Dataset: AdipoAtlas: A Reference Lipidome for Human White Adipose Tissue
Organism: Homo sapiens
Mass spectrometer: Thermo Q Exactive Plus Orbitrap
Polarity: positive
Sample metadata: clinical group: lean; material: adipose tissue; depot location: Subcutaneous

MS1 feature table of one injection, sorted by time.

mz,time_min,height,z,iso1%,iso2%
281.952,5.97,5.9e5,-,-,-
185.115,5.97,5.5e5,-,-,-
189.074,5.97,5.0e5,-,-,-
765.970,5.97,5.0e5,1,40,-
768.950,5.97,4.9e5,2,68,-
246.924,5.97,4.3e5,-,-,-
492.255,5.97,4.3e5,2,65,-
174.014,5.97,4.3e5,-,-,-
171.099,5.97,3.7e5,-,-,-
365.278,5.97,3.7e5,-,-,-
285.949,5.97,3.7e5,-,-,-
787.984,5.97,3.2e5,-,-,-
199.949,5.97,3.0e5,-,-,-
206.028,5.97,2.8e5,-,-,-
271.973,5.98,2.1e6,-,-,-
244.954,5.98,2.1e6,-,-,-
362.957,5.98,2.0e6,-,-,-
247.004,5.98,1.5e6,1,13,-
228.984,5.98,1.4e6,-,-,-
408.960,5.98,1.0e6,-,-,-
364.953,5.98,1.0e6,-,-,-
517.982,5.98,8.9e5,-,-,-
599.985,5.98,8.9e5,-,-,-
246.951,5.98,7.3e5,-,-,-
367.952,5.98,6.0e5,-,-,-
301.141,5.98,5.2e5,-,-,-
189.970,5.98,5.2e5,-,-,-
173.079,5.98,4.4e5,-,-,-
519.962,5.98,3.5e5,-,-,-
479.748,5.98,3.5e5,-,-,-
328.927,5.98,3.1e5,-,-,-
243.938,5.98,2.7e5,-,-,-
410.957,5.98,2.4e5,-,-,-
444.961,5.99,1.2e6,-,-,-
329.007,5.99,1.2e6,-,-,-
435.979,5.99,1.2e6,-,-,-
366.976,5.99,1.1e6,-,-,-
526.964,5.99,1.1e6,-,-,-
468.972,5.99,9.7e5,-,-,-
490.963,5.99,9.0e5,-,-,-
353.976,5.99,7.8e5,-,-,-
632.978,5.99,6.5e5,-,-,-
411.010,5.99,6.5e5,-,-,-
572.967,5.99,6.3e5,-,-,-
550.975,5.99,6.1e5,-,-,-
552.961,5.99,5.3e5,-,-,-
363.955,5.99,5.3e5,-,-,-
575.016,5.99,3.4e5,-,-,-
410.930,5.99,2.8e5,-,-,-
186.991,6.00,2.6e6,-,-,-
544.484,6.00,1.8e6,-,-,-
900.969,6.00,1.8e6,-,-,-
809.961,6.00,9.4e5,-,-,-
727.957,6.00,8.9e5,-,-,-
530.982,6.00,8.8e5,-,-,-
724.422,6.00,7.5e5,-,-,-
681.988,6.00,6.0e5,-,-,-
721.002,6.00,5.9e5,-,-,-
686.956,6.00,5.4e5,-,-,-
501.260,6.00,3.4e5,-,-,-
1118.004,6.00,1.5e6,-,-,-
502.981,6.00,1.4e6,-,-,-
596.477,6.00,1.4e6,-,-,-
736.962,6.00,1.3e6,-,-,-
220.167,6.00,1.1e6,-,-,-
850.962,6.00,9.7e5,-,-,-
955.001,6.00,8.2e5,-,-,-
1118.505,6.00,6.4e5,-,-,-
645.955,6.00,5.0e5,-,-,-
851.463,6.00,4.7e5,-,-,-
448.979,6.01,1.3e6,-,-,-
597.035,6.01,9.0e5,-,-,-
836.012,6.01,7.6e5,-,-,-
877.014,6.01,7.1e5,-,-,-
534.638,6.01,4.1e5,-,-,-
708.490,6.02,2.3e6,-,-,-
831.495,6.02,1.6e6,-,-,-
913.498,6.02,1.4e6,-,-,-
1036.503,6.02,1.3e6,-,-,-
1116.698,6.02,1.3e6,-,-,-
600.019,6.02,1.1e6,-,-,-
719.481,6.02,9.4e5,-,-,-
350.986,6.02,8.2e5,-,-,-
838.572,6.02,7.8e5,-,-,-
713.008,6.02,6.6e5,-,-,-
994.999,6.03,1.8e6,2,81,-
749.492,6.03,1.7e6,-,-,-
1077.003,6.03,1.6e6,-,-,-
764.025,6.03,1.3e6,-,-,-
554.973,6.03,1.3e6,-,-,-
283.014,6.03,1.3e6,-,-,-
954.499,6.03,1.1e6,-,-,-
795.011,6.03,9.1e5,-,-,-
754.009,6.03,6.4e5,-,-,-
724.923,6.03,5.1e5,-,-,-
841.592,6.03,3.6e5,-,-,-
1171.535,6.04,2.2e6,2,120,-
518.016,6.04,1.8e6,-,-,-
664.998,6.04,1.6e6,-,-,-
238.067,6.04,1.4e6,-,-,-
982.972,6.04,1.3e6,-,-,-
1171.368,6.04,1.3e6,-,-,-
768.448,6.04,1.2e6,-,-,-
911.007,6.04,1.2e6,-,-,-
319.078,6.04,1.1e6,-,-,-
803.523,6.04,1.0e6,-,-,-
1159.508,6.04,9.0e5,-,-,-
837.003,6.04,8.4e5,-,-,-
1034.696,6.04,7.1e5,-,-,-
572.957,6.04,6.6e5,-,-,-
1130.533,6.05,2.5e6,-,-,-
912.996,6.05,2.5e6,-,-,-
626.487,6.05,2.2e6,2,48,-
800.983,6.05,1.6e6,-,-,-
1034.361,6.05,1.6e6,-,-,-
790.461,6.05,1.6e6,-,-,-
755.000,6.05,1.4e6,-,-,-
172.980,6.05,1.4e6,-,-,-
1143.698,6.05,1.2e6,3,135,-
1062.030,6.05,1.0e6,-,-,-
556.010,6.05,9.8e5,-,-,-
345.988,6.05,7.1e5,-,-,-
187.078,6.05,7.1e5,-,-,-
188.002,6.05,5.7e5,-,-,-
672.997,6.06,1.9e6,-,-,-
1036.001,6.06,1.8e6,-,-,-
340.057,6.06,1.7e6,-,-,-
790.493,6.06,1.6e6,2,55,-
1089.364,6.06,1.3e6,-,-,-
1064.976,6.06,1.0e6,-,-,-
1090.535,6.06,9.4e5,2,135,-
493.013,6.06,7.0e5,-,-,-
597.513,6.06,1.3e6,-,-,-
654.959,6.06,1.3e6,-,-,-
250.051,6.06,6.4e5,-,-,-
513.972,6.06,6.2e5,-,-,-
351.216,6.06,5.4e5,-,-,-
188.002,6.06,5.2e5,-,-,-
169.751,6.06,4.5e5,-,-,-
1049.031,6.07,1.7e6,-,-,-
269.013,6.07,1.6e6,-,-,-
759.981,6.07,1.4e6,2,50,-
1131.035,6.07,1.3e6,-,-,-
663.082,6.07,1.1e6,-,-,-
844.525,6.07,1.0e6,-,-,-
1062.365,6.07,1.0e6,-,-,-
667.989,6.07,1.0e6,-,-,-
1159.006,6.07,1.0e6,-,-,-
612.985,6.07,1.0e6,-,-,-
432.979,6.07,9.0e5,-,-,-
1007.694,6.07,8.1e5,-,-,-
1118.506,6.07,7.9e5,-,-,-
1035.029,6.07,7.9e5,-,-,-
529.024,6.07,6.5e5,-,-,-
556.996,6.07,6.5e5,-,-,-
534.972,6.07,6.3e5,-,-,-
457.233,6.07,6.0e5,-,-,-
659.757,6.07,4.9e5,-,-,-
427.991,6.07,4.9e5,-,-,-
514.988,6.08,2.5e6,-,-,-
677.978,6.08,2.5e6,-,-,-
1009.032,6.08,2.4e6,-,-,-
590.994,6.08,2.4e6,-,-,-
582.995,6.08,2.3e6,-,-,-
499.075,6.08,2.0e6,-,-,-
436.012,6.08,1.9e6,-,-,-
581.079,6.08,1.6e6,-,-,-
596.986,6.08,1.4e6,-,-,-
1061.695,6.08,1.3e6,-,-,-
277.098,6.08,1.2e6,-,-,-
841.983,6.08,1.1e6,-,-,-
959.017,6.08,1.1e6,-,-,-
1077.505,6.08,1.0e6,-,-,-
637.478,6.08,9.4e5,-,-,-
708.990,6.08,8.9e5,-,-,-
447.020,6.08,8.9e5,-,-,-
768.958,6.08,7.2e5,-,-,-
747.001,6.09,1.5e6,-,-,-
829.803,6.09,1.2e6,-,-,-
354.009,6.09,9.2e5,-,-,-
690.970,6.09,7.6e5,-,-,-
608.967,6.09,7.1e5,-,-,-
351.021,6.09,6.4e5,-,-,-
253.975,6.09,5.9e5,-,-,-
788.297,6.09,5.4e5,-,-,-
528.959,6.09,4.8e5,-,-,-
351.011,6.10,1.6e6,-,-,-
269.142,6.10,1.3e6,-,-,-
829.004,6.10,1.3e6,-,-,-
1060.582,6.10,1.2e6,-,-,-
746.793,6.10,1.0e6,-,-,-
721.003,6.10,6.7e5,-,-,-
993.011,6.10,6.1e5,-,-,-
186.913,6.10,6.0e5,-,-,-
201.011,6.10,5.1e5,-,-,-
186.969,6.10,4.2e5,-,-,-
433.021,6.11,2.2e6,-,-,-
718.980,6.11,2.2e6,-,-,-
400.078,6.11,1.4e6,-,-,-
479.247,6.11,1.4e6,2,40,-
840.588,6.11,9.0e5,-,-,-
790.963,6.11,9.0e5,-,-,-
433.025,6.11,7.8e5,-,-,-
923.987,6.11,7.5e5,-,-,-
745.085,6.11,7.1e5,-,-,-
632.978,6.11,6.4e5,-,-,-
232.088,6.11,6.3e5,-,-,-
209.102,6.11,6.2e5,-,-,-
870.805,6.11,6.1e5,-,-,-
882.986,6.11,5.8e5,-,-,-
173.079,6.11,5.5e5,-,-,-
534.638,6.11,5.4e5,-,-,-
1142.584,6.11,5.3e5,-,-,-
258.054,6.12,1.9e6,-,-,-
872.496,6.12,1.4e6,-,-,-
899.595,6.12,1.3e6,-,-,-
894.560,6.12,1.2e6,1,63,-
678.479,6.12,1.1e6,-,-,-
268.952,6.12,8.9e5,-,-,-
980.592,6.12,8.2e5,-,-,-
681.989,6.12,7.3e5,-,-,-
1062.596,6.12,6.0e5,-,-,-
187.021,6.12,5.7e5,-,-,-
501.761,6.12,5.0e5,-,-,-
350.788,6.12,3.7e5,-,-,-
818.965,6.12,1.8e6,-,-,-
515.030,6.12,1.4e6,-,-,-
187.003,6.12,1.1e6,-,-,-
392.990,6.12,8.4e5,-,-,-
788.802,6.12,6.8e5,-,-,-
746.435,6.12,6.4e5,-,-,-
365.018,6.12,5.9e5,-,-,-
591.998,6.12,4.7e5,-,-,-
186.999,6.13,2.6e6,-,-,-
301.141,6.13,6.0e5,-,-,-
572.967,6.13,5.5e5,-,-,-
187.079,6.13,4.9e5,-,-,-
187.015,6.13,4.7e5,-,-,-
813.560,6.14,1.6e6,-,-,-
978.578,6.14,1.0e6,1,74,-
228.022,6.14,6.1e5,-,-,-
763.993,6.14,4.7e5,-,-,-
493.014,6.14,4.1e5,-,-,-
467.302,6.14,3.7e5,-,-,-
171.099,6.14,3.6e5,-,-,-
187.007,6.14,3.3e5,-,-,-
938.586,6.15,1.7e6,1,57,-
244.954,6.15,1.5e6,-,-,-
854.567,6.15,1.3e6,1,49,-
884.575,6.15,1.1e6,-,-,-
157.084,6.15,8.0e5,-,-,-
408.960,6.15,8.0e5,-,-,-
727.957,6.15,7.5e5,-,-,-
353.976,6.15,7.2e5,-,-,-
411.010,6.15,5.7e5,-,-,-
268.980,6.15,5.7e5,-,-,-
281.952,6.15,5.6e5,-,-,-
781.594,6.15,5.6e5,-,-,-
1020.589,6.15,5.4e5,-,-,-
936.570,6.15,5.2e5,-,-,-
800.557,6.15,5.1e5,-,-,-
938.793,6.15,4.9e5,-,-,-
446.956,6.15,3.4e5,-,-,-
979.530,6.15,2.7e5,-,-,-
774.787,6.16,1.3e6,2,91,-
733.785,6.16,1.2e6,2,74,-
228.984,6.16,1.2e6,-,-,-
856.790,6.16,1.0e6,2,99,-
490.963,6.16,8.2e5,-,-,-
246.951,6.16,4.8e5,-,-,-
285.949,6.16,3.7e5,-,-,-
158.027,6.17,2.1e6,-,-,-
802.572,6.17,2.0e6,1,69,-
815.788,6.17,1.3e6,2,53,-
610.781,6.17,7.2e5,-,-,-
550.975,6.17,6.8e5,-,-,-
844.763,6.17,6.7e5,2,96,-
885.765,6.17,5.8e5,-,-,-
474.993,6.17,4.7e5,-,-,-
804.263,6.17,4.3e5,-,-,-
572.956,6.17,4.0e5,-,-,-
326.957,6.17,3.5e5,-,-,-
189.970,6.17,3.2e5,-,-,-
234.056,6.17,2.3e5,-,-,-
476.769,6.18,7.8e5,-,-,-
345.988,6.18,7.4e5,-,-,-
367.952,6.18,6.0e5,-,-,-
254.082,6.18,3.4e5,-,-,-
1116.570,6.19,1.7e6,1,59,-
834.602,6.19,1.2e6,-,-,-
780.590,6.19,9.1e5,-,-,-
796.800,6.19,8.9e5,-,-,-
789.059,6.19,6.6e5,-,-,-
844.582,6.19,5.5e5,2,87,-
1015.577,6.19,4.4e5,2,132,-
1078.592,6.19,1.8e6,1,49,-
514.268,6.19,6.4e5,2,69,-
1158.579,6.19,5.2e5,1,73,-
631.786,6.19,5.2e5,2,63,-
892.067,6.19,5.0e5,2,123,-
787.983,6.19,4.1e5,2,88,-
611.283,6.19,3.4e5,-,-,-
795.793,6.19,3.1e5,-,-,-
1014.569,6.19,3.0e5,-,-,-
215.088,6.19,2.7e5,-,-,-
836.793,6.19,2.6e5,-,-,-
1076.577,6.20,9.1e5,1,63,-
1160.596,6.20,7.9e5,1,67,-
933.574,6.20,7.7e5,2,64,-
364.953,6.20,7.2e5,-,-,-
498.782,6.20,5.7e5,-,-,-
955.081,6.20,5.4e5,-,-,-
840.588,6.20,5.2e5,-,-,-
837.801,6.20,5.1e5,2,76,-
830.061,6.20,4.2e5,-,-,-
993.562,6.20,4.2e5,-,-,-
797.301,6.20,4.2e5,-,-,-
994.573,6.21,1.5e6,1,67,-
810.569,6.21,1.5e6,2,138,-
809.562,6.21,1.1e6,2,85,-
868.544,6.21,9.7e5,1,65,-
632.794,6.21,7.9e5,2,87,-
164.921,6.21,6.4e5,-,-,-
974.575,6.21,5.0e5,2,110,-
932.566,6.21,4.9e5,-,-,-
997.090,6.21,4.4e5,-,-,-
917.595,6.21,4.4e5,-,-,-
246.924,6.21,4.2e5,-,-,-
413.140,6.21,4.0e5,-,-,-
852.072,6.21,3.8e5,-,-,-
1074.561,6.21,3.8e5,1,108,-
950.548,6.21,3.7e5,-,-,-
842.567,6.21,3.5e5,1,85,-
391.158,6.21,3.4e5,-,-,-
873.078,6.21,3.4e5,-,-,-
823.072,6.21,3.1e5,-,-,-
200.947,6.21,3.1e5,-,-,-
1037.589,6.21,2.7e5,-,-,-
216.086,6.22,2.3e6,-,-,-
282.950,6.22,8.5e5,-,-,-
509.814,6.22,5.2e5,-,-,-
914.079,6.22,3.8e5,-,-,-
743.958,6.22,3.3e5,-,-,-
906.083,6.22,2.9e5,-,-,-
369.950,6.22,2.8e5,-,-,-
872.070,6.22,2.6e5,-,-,-
915.087,6.23,5.1e5,-,-,-
874.085,6.23,4.5e5,-,-,-
479.748,6.23,4.0e5,-,-,-
954.073,6.23,3.9e5,-,-,-
848.557,6.23,3.9e5,1,71,-
386.202,6.23,3.6e5,-,-,-
975.579,6.23,3.5e5,-,-,-
280.954,6.24,2.3e6,-,-,-
858.599,6.24,2.0e6,1,52,-
833.084,6.24,1.7e6,1,28,-
831.069,6.24,1.4e6,-,-,-
860.615,6.24,1.1e6,1,60,-
992.558,6.24,6.4e5,-,-,-
824.584,6.24,4.8e5,-,-,-
809.056,6.24,4.3e5,-,-,-
822.093,6.24,3.5e5,-,-,-
499.284,6.24,3.5e5,-,-,-
942.616,6.24,3.5e5,-,-,-
832.076,6.25,1.7e6,-,-,-
247.004,6.25,1.0e6,-,-,-
811.574,6.25,8.9e5,1,53,-
509.312,6.25,8.1e5,-,-,-
955.585,6.25,6.0e5,2,81,-
511.790,6.25,4.4e5,2,51,-
893.577,6.25,4.3e5,-,-,-
846.091,6.25,3.7e5,2,112,-
822.570,6.25,3.6e5,-,-,-
774.541,6.25,2.9e5,-,-,-
742.482,6.25,2.8e5,-,-,-
347.270,6.25,2.8e5,-,-,-
214.084,6.25,2.5e5,-,-,-
299.183,6.25,2.4e5,-,-,-
812.474,6.25,2.3e5,2,89,-
900.570,6.25,9.2e5,1,46,-
820.622,6.25,6.2e5,1,60,-
844.620,6.25,3.5e5,1,55,-
901.072,6.25,3.2e5,2,132,-
782.604,6.25,3.1e5,-,-,-
185.115,6.25,3.0e5,-,-,-
804.588,6.25,2.8e5,-,-,-
898.555,6.25,2.6e5,-,-,-
744.459,6.25,2.3e5,-,-,-
836.617,6.26,2.6e6,1,49,-
200.997,6.26,2.1e6,-,-,-
796.585,6.26,1.9e6,1,66,11
872.576,6.26,1.8e6,1,55,-
817.560,6.26,1.5e6,2,99,-
222.005,6.26,1.4e6,-,-,-
838.633,6.26,1.3e6,1,61,-
822.638,6.26,6.7e5,-,-,-
956.593,6.26,4.6e5,-,-,-
823.577,6.26,4.3e5,-,-,-
941.571,6.26,3.4e5,2,95,-
982.573,6.26,3.0e5,2,74,-
